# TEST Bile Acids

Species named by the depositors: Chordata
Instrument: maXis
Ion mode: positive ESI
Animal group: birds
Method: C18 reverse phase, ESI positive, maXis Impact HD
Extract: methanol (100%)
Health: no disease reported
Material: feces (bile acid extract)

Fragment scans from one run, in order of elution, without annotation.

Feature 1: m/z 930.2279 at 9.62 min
- strong (> 40 %): 355.0700, 356.0707, 357.0681, 930.2258
- medium (10–40 %): 223.0640, 285.0096, 299.0623, 300.0627, 301.0592, 358.0685, 359.0287, 360.0288, 361.0270, 371.1010, 372.1025, 373.0972, 374.0938, 429.0884, 430.0893, 431.0865
- weak (≤ 10 %): 167.0560, 225.0481, 286.0105, 287.0084, 359.0628, 362.0274, 432.0869, 447.1192

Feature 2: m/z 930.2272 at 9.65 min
- strong (> 40 %): 299.0622, 355.0697, 356.0706, 357.0679, 359.0275, 930.2263
- medium (10–40 %): 167.0555, 223.0642, 224.0637, 225.0477, 239.0947, 285.0105, 300.0628, 301.0588, 358.0682, 359.0637, 360.0302, 361.0260, 362.0253, 371.1012, 372.1014, 373.0930, 374.0903, 429.0880, 430.0910, 431.0877, 432.0878, 433.0860

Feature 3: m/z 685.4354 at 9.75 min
- strong (> 40 %): 685.4354
- weak (≤ 10 %): 609.3934

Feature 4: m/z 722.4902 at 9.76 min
- strong (> 40 %): 495.2651, 551.3286, 607.3906
- medium (10–40 %): 439.2031, 496.2692, 552.3317, 608.3943, 663.4525, 664.4556, 685.4345
- weak (≤ 10 %): 383.1400, 440.2046, 497.2727, 553.3333, 609.3976, 665.4594, 686.4371

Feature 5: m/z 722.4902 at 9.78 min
- strong (> 40 %): 495.2651, 551.3283, 607.3909
- medium (10–40 %): 439.2021, 496.2691, 552.3318, 608.3936, 663.4523, 664.4564, 685.4363
- weak (≤ 10 %): 440.2108, 497.2741, 553.3341, 609.3999, 665.4606, 686.4393

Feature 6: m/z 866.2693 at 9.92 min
- strong (> 40 %): 237.0801, 299.0622, 355.0686, 356.0698, 359.0302
- medium (10–40 %): 167.0538, 223.0607, 225.0481, 238.0791, 239.0772, 239.0949, 281.0530, 285.0092, 300.0686, 301.0605, 303.0225, 357.0674, 360.0335, 361.0212, 371.1004, 373.0845, 429.0880, 430.0819
- weak (≤ 10 %): 149.0447, 311.0965, 341.0142, 372.1000, 415.0369

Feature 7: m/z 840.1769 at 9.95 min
- strong (> 40 %): 223.0625, 299.0663, 300.0607, 301.0586, 355.0682, 356.0713, 357.0673, 840.1763
- medium (10–40 %): 224.0616, 225.0575, 226.0439, 285.0094, 287.0067, 358.0655, 359.0300, 361.0269, 362.0250, 371.0976, 372.1082, 373.0937, 374.0900, 375.0862, 431.0826
- weak (≤ 10 %): 286.0073, 303.0238, 359.0682, 360.0250, 430.0824

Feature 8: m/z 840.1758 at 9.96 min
- strong (> 40 %): 299.0635, 355.0697, 356.0704, 357.0667, 840.1785
- medium (10–40 %): 223.0628, 224.0643, 225.0560, 226.0402, 227.0353, 285.0081, 286.0099, 287.0096, 300.0652, 301.0586, 358.0711, 359.0250, 360.0290, 361.0260, 371.1038, 373.1036, 375.0815
- weak (≤ 10 %): 168.0544, 281.0474, 305.0186, 359.0700, 362.0286, 430.0873

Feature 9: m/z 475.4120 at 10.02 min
- strong (> 40 %): 107.0493, 163.1130
- medium (10–40 %): 121.0674, 149.0602, 150.0647
- weak (≤ 10 %): 99.0851, 108.0489, 155.0206, 164.1176, 205.1199, 295.1501, 473.3239

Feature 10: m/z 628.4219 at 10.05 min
- strong (> 40 %): 572.3708, 573.3729
- medium (10–40 %): 267.0885, 311.0765, 353.1340, 529.3166, 530.3229, 531.3223, 532.3264, 571.3560, 574.3698, 575.3801, 585.3798, 587.3842, 588.3967, 589.3983, 590.3895
- weak (≤ 10 %): 249.0737, 251.0606, 265.0743, 277.0769, 307.1176, 313.0718, 320.0980, 361.1339, 543.3250, 605.4019, 625.0362

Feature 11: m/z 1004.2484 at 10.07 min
- strong (> 40 %): 299.0624, 355.0698, 356.0702, 357.0681, 359.0283, 371.1010, 1004.2456
- medium (10–40 %): 167.0557, 223.0645, 285.0088, 297.0818, 300.0630, 301.0595, 358.0678, 360.0288, 361.0262, 362.0240, 372.1013, 373.0977, 374.0945, 375.0809, 429.0884, 430.0891, 431.0860, 432.0885, 445.1212, 446.1230, 447.1183

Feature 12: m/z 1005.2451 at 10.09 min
- strong (> 40 %): 299.0621, 355.0693, 356.0699, 357.0682, 1003.2460, 1005.2438
- medium (10–40 %): 223.0647, 286.0127, 300.0622, 301.0616, 358.0685, 359.0278, 359.0656, 360.0258, 361.0269, 362.0253, 371.1035, 372.1013, 373.0945, 374.0930, 375.0797, 429.0883, 430.0881, 431.0853, 432.0867
- weak (≤ 10 %): 224.0659, 287.0053, 433.0873
